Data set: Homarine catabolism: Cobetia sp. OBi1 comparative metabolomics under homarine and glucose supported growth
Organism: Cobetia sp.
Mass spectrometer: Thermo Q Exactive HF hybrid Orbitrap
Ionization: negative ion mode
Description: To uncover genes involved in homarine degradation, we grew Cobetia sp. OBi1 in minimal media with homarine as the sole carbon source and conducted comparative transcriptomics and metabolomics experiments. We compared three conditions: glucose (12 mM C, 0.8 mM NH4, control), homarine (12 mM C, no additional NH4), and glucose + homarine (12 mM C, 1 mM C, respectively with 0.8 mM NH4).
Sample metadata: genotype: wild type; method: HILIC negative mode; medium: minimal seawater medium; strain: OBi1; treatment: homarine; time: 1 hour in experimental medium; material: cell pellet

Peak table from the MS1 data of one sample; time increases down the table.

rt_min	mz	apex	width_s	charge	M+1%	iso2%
7.92	101.035	3.4e4	12	-	-	-
7.94	68.024	7.0e4	8	-	-	-
7.94	157.011	6.9e4	40	-	-	-
7.94	226.761	4.8e4	29	-	-	-
7.94	158.016	4.1e4	50	-	-	-
7.94	117.928	3.1e4	37	-	-	-
7.96	307.678	9.3e4	51	-	-	-
7.96	212.132	5.2e4	65	-	-	-
7.96	496.853	4.1e4	37	-	-	-
7.96	109.941	3.3e4	42	-	-	-
7.96	84.019	2.8e4	11	-	-	-
7.98	224.763	1.6e5	58	-	-	-
7.98	144.921	4.2e4	26	-	-	-
7.98	139.975	3.4e4	13	-	-	-
7.98	172.007	3.2e4	22	-	-	-
7.99	76.987	6.3e4	16	-	-	-
7.99	94.029	5.2e4	31	-	-	-
7.99	148.112	5.0e4	23	-	-	-
8.01	61.115	1.9e5	29	-	-	-
8.01	227.438	5.0e4	32	-	-	-
8.01	252.876	4.1e4	20	-	-	-
8.01	212.874	3.8e4	37	-	-	-
8.01	319.049	3.2e4	7	-	-	-
8.01	306.678	3.2e4	25	-	-	-
8.03	94.963	4.7e4	35	-	-	-
8.03	78.905	4.6e4	20	-	-	-
8.03	120.908	4.2e4	28	-	-	-
8.03	94.997	3.7e4	13	-	-	-
8.05	331.862	5.7e4	71	-	-	-
8.05	258.783	4.5e4	25	-	-	-
8.05	460.782	3.7e4	12	-	-	-
8.05	336.328	3.6e4	18	-	-	-
8.05	120.031	3.6e4	29	-	-	-
8.05	147.029	3.4e4	12	-	-	-
8.06	222.765	2.2e5	55	-	-	-
8.06	212.134	4.4e4	13	-	-	-
8.06	434.836	3.9e4	46	-	-	-
8.06	103.014	3.9e4	107	-	-	-
8.06	261.984	3.7e4	5	-	-	-
8.08	186.078	8.7e4	15	-	-	-
8.08	189.077	4.6e4	16	-	-	-
8.08	304.681	4.5e4	49	-	-	-
8.08	146.072	4.4e4	11	-	-	-
8.08	184.062	3.0e4	6	-	-	-
8.10	184.822	2.3e5	54	-	-	-
8.10	171.847	1.5e5	56	-	-	-
8.10	118.040	1.2e5	8	-	-	-
8.10	130.040	1.1e5	21	-	-	-
8.10	171.067	9.3e4	16	-	-	-
8.10	175.062	6.3e4	20	-	-	-
8.10	162.067	6.1e4	20	-	-	-
8.10	292.005	5.9e4	70	-	-	-
8.10	121.040	5.3e4	31	-	-	-
8.10	127.050	3.3e4	18	-	-	-
8.10	216.089	3.1e4	6	-	-	-
8.10	242.104	2.8e4	17	-	-	-
8.12	253.884	2.1e5	68	-	-	-
8.12	94.962	5.2e4	47	-	-	-
8.12	177.078	4.9e4	14	-	-	-
8.12	198.078	4.7e4	7	-	-	-
8.12	149.046	4.6e4	8	-	-	-
8.12	90.009	4.5e4	5	-	-	-
8.12	212.017	4.3e4	86	-	-	-
8.12	78.972	3.0e4	6	-	-	-
8.13	211.280	4.1e4	89	-	-	-
8.13	98.955	2.9e4	7	-	-	-
8.15	131.035	1.3e5	16	-	-	-
8.15	159.067	8.4e4	14	-	-	-
8.15	93.008	6.3e4	35	-	-	-
8.15	284.734	3.1e4	10	-	-	-
8.17	145.051	2.7e5	9	-	-	-
8.17	92.024	2.5e5	20	-	-	-
8.17	82.029	2.2e5	4	-	-	-
8.17	111.055	1.7e5	20	-	-	-
8.17	110.035	1.7e5	20	-	-	-
8.17	136.051	1.7e5	13	-	-	-
8.17	107.043	1.3e5	18	-	-	-
8.17	123.055	1.3e5	10	-	-	-
8.17	157.051	1.2e5	13	-	-	-
8.17	148.051	1.2e5	27	-	-	-
8.17	121.051	1.1e5	21	-	-	-
8.17	65.997	1.1e5	12	-	-	-
8.17	66.009	9.9e4	16	-	-	-
8.17	122.035	9.0e4	20	-	-	-
8.17	67.029	7.6e4	34	-	-	-
8.17	138.066	7.6e4	8	-	-	-
8.17	147.067	7.1e4	11	-	-	-
8.17	108.056	6.3e4	9	-	-	-
8.17	94.913	5.3e4	44	-	-	-
8.17	286.731	3.7e4	20	-	-	-
8.19	61.002	1.5e5	9	-	-	-
8.19	124.121	7.8e4	4	-	-	-
8.19	274.867	4.0e4	18	-	-	-
8.19	134.972	2.8e4	11	-	-	-
8.20	174.954	5.0e4	25	-	-	-
8.22	436.834	3.4e4	30	-	-	-
8.22	113.060	2.7e4	14	-	-	-
8.24	255.882	2.2e5	67	-	-	-
8.24	154.947	1.8e5	28	-	-	-
8.24	256.879	1.6e5	69	-	-	-
